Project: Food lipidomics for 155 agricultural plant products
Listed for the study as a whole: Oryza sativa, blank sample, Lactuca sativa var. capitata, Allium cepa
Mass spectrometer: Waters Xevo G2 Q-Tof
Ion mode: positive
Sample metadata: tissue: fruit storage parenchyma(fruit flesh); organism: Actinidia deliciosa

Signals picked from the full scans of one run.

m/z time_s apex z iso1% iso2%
170.128 51 5.4e2 - - -
118.086 51 3.1e2 - - -
190.956 52 4.0e2 - - -
207.164 52 2.5e2 - - -
149.025 52 4.1e2 - - -
182.986 52 4.1e2 - - -
393.975 52 3.8e2 - - -
169.127 52 3.4e2 - - -
288.292 52 7.1e2 - - -
438.976 52 5.4e2 - - -
147.926 53 7.2e2 - - -
244.262 53 3.0e2 - - -
149.931 54 8.7e2 - - -
683.915 54 2.7e2 - - -
149.019 54 2.4e2 - - -
288.280 54 4.0e2 - - -
438.977 54 5.7e2 - - -
155.976 55 4.0e2 - - -
139.123 55 3.3e2 - - -
210.068 55 2.3e2 - - -
190.953 55 8.6e2 - - -
129.100 55 4.3e2 - - -
244.268 55 2.6e2 - - -
146.981 55 2.3e2 - - -
147.033 55 2.7e2 - - -
175.023 55 2.3e2 - - -
188.957 56 9.4e2 - - -
197.004 56 4.3e2 - - -
213.182 56 2.9e2 - - -
210.063 56 2.8e2 - - -
190.950 57 6.1e2 - - -
170.131 57 4.9e2 - - -
155.977 57 2.9e2 - - -
144.979 57 2.4e2 - - -
129.019 57 6.3e2 - - -
171.152 57 4.9e2 - - -
193.039 57 3.2e2 - - -
438.983 58 4.4e2 - - -
146.980 58 3.5e2 - - -
683.908 58 3.1e2 - - -
170.127 58 5.5e2 - - -
242.982 58 2.3e2 - - -
193.034 59 2.9e2 - - -
295.198 59 2.7e2 - - -
111.083 60 3.8e2 - - -
144.982 60 3.5e2 - - -
155.973 60 3.0e2 - - -
199.168 60 2.8e2 - - -
437.968 60 2.6e2 - - -
111.092 60 2.4e2 - - -
188.957 60 6.4e2 - - -
684.929 60 2.8e2 - - -
149.930 60 8.5e2 - - -
201.957 61 3.3e2 - - -
393.974 61 3.2e2 - - -
203.107 61 6.7e2 - - -
305.971 61 2.9e2 - - -
111.085 61 2.9e2 - - -
182.990 61 2.9e2 - - -
207.157 61 2.4e2 - - -
147.029 62 4.9e2 - - -
155.976 62 3.7e2 - - -
196.998 62 6.1e2 - - -
438.978 62 6.6e2 - - -
224.071 62 4.1e2 - - -
203.111 62 3.7e2 - - -
219.106 63 6.9e2 - - -
190.954 64 5.3e2 - - -
492.905 64 5.1e2 - - -
144.981 64 5.4e2 - - -
301.215 64 3.0e2 - - -
149.026 65 3.9e2 - - -
409.013 65 2.9e2 - - -
147.026 65 2.9e2 - - -
149.932 65 6.6e2 - - -
182.986 65 3.1e2 - - -
190.958 66 6.5e2 - - -
147.926 66 5.0e2 - - -
149.022 66 3.8e2 - - -
193.034 66 2.8e2 - - -
235.167 67 2.8e2 - - -
269.214 67 3.3e2 - - -
393.984 68 3.6e2 - - -
270.318 68 2.5e2 - - -
199.167 68 3.8e2 - - -
230.989 68 2.9e2 - - -
155.971 68 4.5e2 - - -
393.974 68 3.3e2 - - -
149.025 69 2.6e2 - - -
438.979 69 5.2e2 - - -
171.147 69 7.1e2 - - -
155.975 70 2.7e2 - - -
144.981 70 2.2e2 - - -
147.027 70 2.3e2 - - -
188.958 70 6.1e2 - - -
438.988 70 4.2e2 - - -
437.970 70 3.1e2 - - -
197.000 70 3.5e2 - - -
393.986 71 3.5e2 - - -
149.931 71 7.1e2 - - -
227.207 72 3.4e2 - - -
242.984 72 2.6e2 - - -
492.906 72 8.0e2 - - -
141.960 72 3.0e2 - - -
144.977 72 2.8e2 - - -
270.312 72 3.9e2 - - -
149.934 73 4.8e2 - - -
438.972 73 4.5e2 - - -
147.028 73 3.5e2 - - -
144.984 73 3.1e2 - - -
210.056 73 2.2e2 - - -
147.932 74 8.9e2 - - -
199.166 74 2.4e2 - - -
438.992 74 3.1e2 - - -
393.981 74 3.6e2 - - -
171.151 75 5.7e2 - - -
209.081 75 3.5e2 - - -
207.161 75 2.6e2 - - -
144.980 75 3.5e2 - - -
155.970 75 3.4e2 - - -
193.036 75 2.8e2 - - -
230.987 76 4.0e2 - - -
167.030 76 2.9e2 - - -
200.198 76 2.7e2 - - -
316.320 76 3.2e2 - - -
129.019 76 2.6e2 - - -
129.015 76 2.8e2 - - -
267.176 77 3.6e2 - - -
207.156 77 2.4e2 - - -
415.952 77 2.3e2 - - -
190.958 77 8.4e2 - - -
205.087 78 9.7e2 - - -
167.034 78 2.9e2 - - -
142.125 78 2.5e2 - - -
219.176 78 2.4e2 - - -
409.019 78 3.2e2 - - -
146.980 79 5.4e2 - - -
197.002 79 4.4e2 - - -
317.293 79 4.3e2 - - -
438.975 79 7.1e2 - - -
150.030 79 4.1e2 - - -
209.079 79 5.0e2 - - -
280.159 79 3.6e2 - - -
147.030 79 3.1e2 - - -
251.184 79 2.4e2 - - -
492.896 79 3.5e2 - - -
111.090 79 2.3e2 - - -
170.128 80 5.4e2 - - -
187.127 80 2.4e2 - - -
279.164 80 5.8e2 - - -
147.932 80 6.8e2 - - -
287.976 80 2.4e2 - - -
155.115 81 2.6e2 - - -
491.891 81 2.6e2 - - -
170.130 81 6.7e2 - - -
182.988 81 3.2e2 - - -
171.147 82 6.2e2 - - -
196.996 82 2.9e2 - - -
149.933 82 6.8e2 - - -
683.905 82 2.4e2 - - -
149.930 82 6.4e2 - - -
279.158 82 3.2e2 - - -
129.103 82 3.1e2 - - -
190.964 82 2.9e2 - - -
207.160 82 2.5e2 - - -
199.170 83 4.6e2 - - -
518.326 84 3.8e2 - - -
301.219 84 2.8e2 - - -
316.325 84 5.4e2 - - -
151.094 84 2.8e2 - - -
492.898 84 2.6e2 - - -
169.135 84 2.3e2 - - -
170.128 84 4.4e2 - - -
190.964 84 3.8e2 - - -
128.107 84 3.7e2 - - -
182.989 84 2.8e2 - - -
287.977 85 2.4e2 - - -
147.932 86 8.5e2 - - -
230.993 86 2.5e2 - - -
210.063 86 2.4e2 - - -
518.321 86 4.4e2 - - -
277.214 86 3.8e2 - - -
437.984 86 2.5e2 - - -
391.276 86 2.2e2 - - -
144.984 86 4.0e2 - - -
393.989 86 3.7e2 - - -
197.002 86 3.6e2 - - -
199.174 87 3.8e2 - - -
118.088 87 2.6e2 - - -
155.108 87 2.4e2 - - -
129.019 87 3.6e2 - - -
182.986 87 2.7e2 - - -
201.956 87 2.5e2 - - -
171.149 87 7.4e2 - - -
170.129 88 5.9e2 - - -
144.978 88 2.6e2 - - -
230.990 89 2.7e2 - - -
188.958 89 6.7e2 - - -
199.166 89 2.7e2 - - -
518.318 89 2.4e2 - - -
